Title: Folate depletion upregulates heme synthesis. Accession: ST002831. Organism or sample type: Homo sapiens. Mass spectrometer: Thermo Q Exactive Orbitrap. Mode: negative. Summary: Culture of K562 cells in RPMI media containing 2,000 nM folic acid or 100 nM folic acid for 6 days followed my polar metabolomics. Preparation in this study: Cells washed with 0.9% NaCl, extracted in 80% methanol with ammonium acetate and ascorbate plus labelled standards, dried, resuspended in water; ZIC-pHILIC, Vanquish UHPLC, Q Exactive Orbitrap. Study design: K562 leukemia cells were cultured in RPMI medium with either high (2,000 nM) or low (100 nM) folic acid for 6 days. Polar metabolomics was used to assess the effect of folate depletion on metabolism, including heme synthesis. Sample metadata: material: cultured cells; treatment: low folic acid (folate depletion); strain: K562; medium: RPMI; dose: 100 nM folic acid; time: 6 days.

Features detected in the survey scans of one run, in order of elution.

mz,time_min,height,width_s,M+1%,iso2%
411.105,2.93,8.4e4,6,-,-
377.073,2.93,8.3e4,13,-,-
331.078,2.93,8.0e4,6,-,-
371.110,2.93,7.5e4,6,-,-
173.009,2.97,5.5e5,30,-,-
311.052,2.97,4.0e5,15,5,-
318.083,2.97,3.2e5,21,-,-
404.084,2.97,2.2e5,29,-,-
271.065,2.97,1.9e5,5,-,-
348.093,2.97,1.5e5,6,-,-
394.127,2.97,1.5e5,6,-,-
331.067,2.97,1.4e5,11,-,-
320.062,2.97,1.4e5,6,-,-
287.088,2.97,1.4e5,6,-,-
281.030,2.97,1.3e5,6,-,-
337.067,2.97,1.2e5,27,-,-
293.071,2.97,1.1e5,4,-,-
277.046,2.97,1.1e5,6,-,-
287.097,2.97,1.1e5,9,-,-
369.058,2.97,9.4e4,21,-,-
414.088,2.97,9.2e4,11,35,-
98.001,3.00,7.6e5,13,-,-
124.988,3.00,6.2e5,15,-,-
354.053,3.00,5.1e5,12,-,-
374.073,3.00,4.9e5,19,23,-
115.051,3.00,3.8e5,11,-,-
131.035,3.00,3.5e5,26,-,-
89.024,3.00,3.5e5,15,-,-
253.046,3.00,3.2e5,26,-,-
315.036,3.00,2.8e5,6,-,-
100.040,3.00,2.7e5,26,-,-
70.006,3.00,2.1e5,13,-,-
380.062,3.00,1.9e5,6,-,-
340.104,3.00,1.6e5,4,-,-
373.089,3.00,1.5e5,13,-,-
427.099,3.00,1.4e5,6,-,-
353.061,3.00,1.4e5,6,-,-
239.140,3.00,1.3e5,6,-,-
268.082,3.00,1.2e5,11,-,-
165.019,3.04,7.1e5,26,-,-
340.031,3.04,2.8e5,14,7,-
356.099,3.04,2.7e5,17,-,-
358.078,3.04,2.7e5,32,-,-
227.201,3.04,2.6e5,6,-,-
194.046,3.04,2.3e5,13,-,-
239.535,3.04,2.1e5,20,-,-
302.088,3.04,1.9e5,13,-,-
96.993,3.04,1.9e5,9,-,-
335.062,3.04,1.9e5,20,-,-
419.064,3.04,1.8e5,9,-,-
545.077,3.04,1.7e5,11,9,-
248.973,3.04,1.7e5,6,-,-
577.105,3.04,1.7e5,15,-,-
271.057,3.04,1.6e5,10,-,-
333.084,3.04,1.5e5,9,-,-
235.036,3.04,1.3e5,13,-,-
285.061,3.04,1.1e5,6,-,-
229.055,3.04,9.5e4,6,-,-
234.986,3.04,9.4e4,6,-,-
111.009,3.07,7.6e5,11,-,-
156.993,3.07,6.5e5,11,-,-
157.026,3.07,5.8e5,6,-,-
88.004,3.07,4.3e5,15,-,-
367.088,3.07,3.5e5,14,18,-
159.041,3.07,3.2e5,9,-,-
355.078,3.07,2.0e5,28,-,-
245.947,3.07,1.8e5,6,-,-
223.025,3.07,1.5e5,5,-,-
370.078,3.07,1.3e5,13,-,-
273.072,3.07,1.3e5,7,-,-
235.072,3.07,1.3e5,12,-,-
376.088,3.07,1.0e5,6,-,-
288.044,3.07,9.5e4,19,-,-
273.044,3.07,9.5e4,6,-,-
240.999,3.07,9.4e4,6,-,-
409.125,3.07,9.1e4,11,-,-
348.057,3.07,9.1e4,6,-,-
480.078,3.07,8.9e4,6,-,-
265.083,3.07,8.9e4,13,-,-
325.104,3.07,8.7e4,6,-,-
323.052,3.07,8.7e4,13,-,-
355.055,3.07,8.3e4,6,-,-
328.104,3.07,8.2e4,11,-,-
496.073,3.07,8.0e4,6,-,-
308.088,3.07,8.0e4,39,-,-
410.072,3.07,7.9e4,6,-,-
245.049,3.07,7.9e4,15,-,-
287.077,3.07,7.7e4,13,-,-
310.057,3.11,7.6e5,31,21,-
285.025,3.11,6.1e5,15,18,-
144.030,3.11,4.9e5,13,-,-
443.094,3.11,4.1e5,27,21,-
268.046,3.11,3.2e5,24,23,-
270.025,3.11,2.5e5,12,-,-
260.041,3.11,2.5e5,14,-,-
276.535,3.11,2.2e5,6,-,-
114.056,3.11,2.0e5,17,-,-
333.046,3.11,1.9e5,13,-,-
320.062,3.11,1.8e5,9,-,-
329.051,3.11,1.5e5,15,-,-
